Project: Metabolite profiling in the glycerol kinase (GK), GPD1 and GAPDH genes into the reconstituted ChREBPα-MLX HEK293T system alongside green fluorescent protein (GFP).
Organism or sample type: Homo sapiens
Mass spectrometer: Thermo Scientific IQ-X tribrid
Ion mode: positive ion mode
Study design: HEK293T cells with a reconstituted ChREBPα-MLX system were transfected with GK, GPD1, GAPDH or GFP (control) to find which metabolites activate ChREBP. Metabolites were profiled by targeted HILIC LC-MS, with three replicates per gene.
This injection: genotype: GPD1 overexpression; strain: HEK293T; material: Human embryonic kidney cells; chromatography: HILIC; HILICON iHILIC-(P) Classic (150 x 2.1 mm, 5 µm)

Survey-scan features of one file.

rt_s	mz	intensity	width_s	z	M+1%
645	118.086	1.5e6	309	1	5
645	405.011	8.3e5	8	1	9
650	206.152	5.9e6	11	2	24
658	523.999	1.7e6	10	1	11
664	203.151	1.4e7	13	1	9
685	189.160	7.4e6	13	1	10
687	298.188	8.4e5	13	1	14
691	116.071	2.5e6	8	-	-
691	114.067	2.1e6	6	-	-
693	133.097	2.7e6	16	1	5
695	228.100	7.8e6	12	1	7
695	369.251	5.2e6	12	1	19
695	185.129	1.4e6	16	2	19
698	322.078	1.5e7	9	1	12
698	360.034	6.2e6	9	1	12
698	344.060	1.9e6	9	1	12
698	304.067	1.6e6	9	1	12
702	357.251	1.4e6	14	1	18
707	132.077	1.4e6	13	-	-
712	114.067	2.2e6	8	-	-
715	189.135	8.6e5	14	1	6
718	243.158	2.3e6	11	2	24
718	161.129	2.2e6	14	1	7
736	132.077	1.1e6	10	-	-
742	257.933	1.0e6	10	-	-
747	246.182	3.1e6	13	1	11
747	84.081	1.4e6	6	-	-
754	228.100	5.5e6	21	1	7
754	212.096	2.6e6	21	1	7
755	147.113	2.0e7	13	1	0
755	102.092	9.5e5	14	1	6
755	128.071	7.9e5	19	1	6
757	130.086	7.9e6	13	1	6
757	84.081	4.3e6	13	1	6
757	148.116	1.4e6	13	1	1
768	114.066	1.9e6	10	-	-
779	175.119	1.1e7	16	1	7
779	130.098	1.4e6	13	1	5
787	74.097	7.3e5	5	-	-
797	189.135	8.3e5	13	1	7
